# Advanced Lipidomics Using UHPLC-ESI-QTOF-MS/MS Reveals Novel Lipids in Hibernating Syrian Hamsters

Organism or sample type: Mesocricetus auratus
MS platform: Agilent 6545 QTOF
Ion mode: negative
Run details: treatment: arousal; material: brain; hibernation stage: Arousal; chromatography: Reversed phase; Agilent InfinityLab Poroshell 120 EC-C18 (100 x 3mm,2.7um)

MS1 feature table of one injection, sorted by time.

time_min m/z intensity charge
9.65 1068.622 1.1e3 1
9.66 874.549 4.1e3 1
9.68 736.527 1.9e3 -
9.68 408.283 1.6e3 -
9.69 1008.610 3.3e3 -
9.69 523.451 2.7e3 1
9.69 598.541 4.3e3 1
9.69 798.526 3.6e3 -
9.69 1090.611 1.8e3 1
9.69 815.563 1.8e3 -
9.69 601.512 9.3e2 -
9.70 793.554 5.0e3 -
9.70 1172.614 9.9e2 1
9.71 1009.614 1.8e3 -
9.71 271.227 1.2e3 -
9.72 737.531 1.1e3 -
9.73 605.477 5.9e3 1
9.73 799.529 1.8e3 1
9.74 111.004 3.1e3 -
9.74 880.529 1.7e3 1
9.74 121.029 1.2e3 -
9.76 102.974 9.3e2 -
9.77 816.555 4.0e3 1
9.77 805.499 7.9e2 -
9.78 951.612 5.8e3 -
9.78 976.610 8.5e2 1
9.78 1196.616 8.7e2 -
9.79 1032.612 4.4e3 1
9.80 952.613 2.1e3 1
9.80 1114.614 1.9e3 1
9.80 972.591 7.8e2 -
9.81 909.485 1.1e3 -
9.81 178.944 9.3e2 -
9.82 172.997 1.0e3 -
9.83 176.949 1.3e3 -
9.84 757.601 1.7e3 -
9.85 749.531 2.1e3 -
9.86 725.531 1.7e3 1
9.86 830.530 9.3e2 -
9.87 756.598 3.2e3 -
9.87 806.528 9.8e2 1
9.88 152.992 4.9e3 -
9.88 748.528 4.1e3 -
9.88 596.544 1.7e3 -
9.88 551.011 8.7e2 -
9.89 593.019 1.4e3 -
9.89 816.618 8.7e2 1
9.90 151.995 2.8e3 -
9.90 228.937 1.0e3 -
9.92 793.633 8.3e2 -
9.93 894.620 2.0e3 1
9.93 873.630 1.3e3 1
9.93 806.590 1.3e3 -
9.94 791.627 5.3e3 1
9.95 595.541 3.7e3 -
9.95 143.991 8.5e2 -
9.95 955.632 7.8e2 1
9.96 773.577 7.9e2 -
9.97 988.547 2.9e3 1
9.98 519.288 1.5e3 -
9.98 1070.550 1.4e3 1
9.98 110.007 1.5e3 -
9.98 699.519 1.4e3 1
9.98 888.498 9.4e2 -
9.98 806.304 7.8e2 -
9.98 800.496 7.7e2 -
9.99 823.560 4.5e3 -
10.00 906.544 5.9e3 1
10.00 664.281 1.5e3 1
10.00 827.522 1.2e3 1
10.00 642.299 1.1e3 1
10.00 746.284 9.1e2 1
10.01 840.517 8.1e2 1
10.02 131.034 1.6e3 -
10.03 724.302 1.0e3 -
10.03 715.527 8.3e2 -
10.04 586.496 1.2e3 -
10.05 1014.550 9.6e2 1
10.05 582.278 8.1e2 1
10.07 736.527 2.6e3 1
10.07 1095.552 1.4e3 -
10.07 712.527 9.7e2 -
10.07 946.533 8.9e2 -
10.08 291.199 4.1e3 -
10.08 1013.550 2.6e3 -
10.08 664.513 1.4e3 -
10.08 636.536 1.2e3 1
10.08 1038.543 8.9e2 1
10.08 851.529 2.2e3 1
10.08 1534.080 1.4e3 1
10.08 970.535 1.1e3 -
10.09 613.515 3.0e3 1
10.09 550.519 1.6e3 1
10.09 824.498 1.4e3 -
10.09 912.497 1.3e3 1
10.09 776.551 8.5e2 -
10.09 1036.491 7.7e2 1
10.10 1012.547 4.7e3 -
10.10 305.214 3.1e3 -
10.10 1094.549 2.4e3 -
10.10 666.296 2.0e3 -
10.10 1556.065 1.1e3 1
10.11 319.230 1.6e3 -
10.11 584.293 1.3e3 -
10.11 873.540 9.7e2 -
10.12 874.536 3.0e3 1
10.12 892.629 1.6e3 1
10.12 864.522 1.5e3 1
10.12 644.314 1.4e3 -
10.13 956.541 1.3e3 -
10.13 278.186 1.1e3 -
10.13 1052.629 1.1e3 -
10.13 870.523 1.0e3 -
10.13 1176.550 9.8e2 -
10.13 748.299 9.3e2 -
10.13 292.202 9.2e2 -
10.13 886.494 8.6e2 -
10.13 395.313 2.4e3 -
10.13 1052.538 7.8e2 -
10.14 970.626 3.3e3 1
10.15 468.280 3.7e3 -
10.15 642.566 8.6e2 -
10.16 791.600 4.9e3 -
10.16 814.619 4.2e3 1
10.16 794.613 1.2e3 1
10.16 726.318 1.2e3 -
10.16 813.622 9.1e2 -
10.16 749.552 7.8e2 -
10.17 774.543 4.3e3 1
10.17 752.549 1.2e3 -
10.17 396.315 7.8e2 -
10.18 764.580 3.2e3 1
10.18 842.596 1.7e3 1
10.18 792.601 2.2e3 1
10.18 832.546 1.9e3 -
10.18 174.953 9.9e2 -
10.19 728.604 2.8e3 1
10.19 856.545 9.7e2 -
10.20 871.626 1.1e3 -
10.21 471.334 1.6e3 -
10.21 833.549 1.1e3 -
10.21 580.530 9.8e2 1
10.22 127.076 9.4e2 -
10.23 803.627 1.4e3 -
10.23 625.560 1.1e3 -
10.23 952.626 8.6e2 -
10.25 119.923 2.2e3 -
10.25 102.965 1.5e3 -
10.25 914.548 8.4e2 -
10.27 870.623 1.9e3 -
10.28 624.556 2.2e3 -
10.29 792.554 5.0e3 1
10.29 158.938 1.2e3 -
10.29 914.609 1.0e3 -
10.30 468.281 2.0e3 -
10.32 806.590 2.0e3 1
10.32 188.963 9.0e2 -
10.33 695.546 1.5e3 -
10.35 776.579 1.1e3 1
10.36 188.959 8.0e2 -
10.37 183.004 1.3e3 -
10.37 782.613 9.3e2 -
10.38 696.548 1.0e3 -
10.38 167.975 1.6e3 -
10.38 116.972 1.2e3 -
10.38 471.001 9.2e2 -
10.39 675.021 1.1e3 -
10.41 511.016 2.7e3 -
10.41 551.013 8.8e2 -
10.43 347.010 3.0e3 -
10.45 102.974 1.0e3 -
10.45 427.017 9.9e2 -
10.47 883.623 2.7e3 -
10.48 170.832 1.7e3 -
10.48 865.580 1.1e3 -
10.48 306.995 8.6e2 -
10.48 1006.009 1.4e3 -
10.48 955.970 8.1e2 -
10.49 962.621 3.8e3 1
10.49 1044.624 1.2e3 -
10.50 168.835 1.6e3 -
10.52 801.628 8.1e2 -
10.53 409.404 3.0e3 -
10.53 765.528 1.1e3 -
10.53 469.026 2.4e3 1
10.53 146.967 1.5e3 -
10.54 988.634 1.2e3 -
10.55 808.628 9.7e2 -
10.55 174.827 9.5e2 -
10.56 182.970 1.8e3 -
10.56 143.991 1.6e3 -
10.56 345.014 1.1e3 -
10.56 282.954 9.1e2 -
10.57 168.971 5.5e3 -
10.57 429.013 1.6e3 -
10.57 800.624 1.4e3 -
10.57 551.011 1.0e3 -
10.58 226.163 7.8e2 -
10.58 941.003 5.0e3 -
10.60 593.019 2.1e3 1
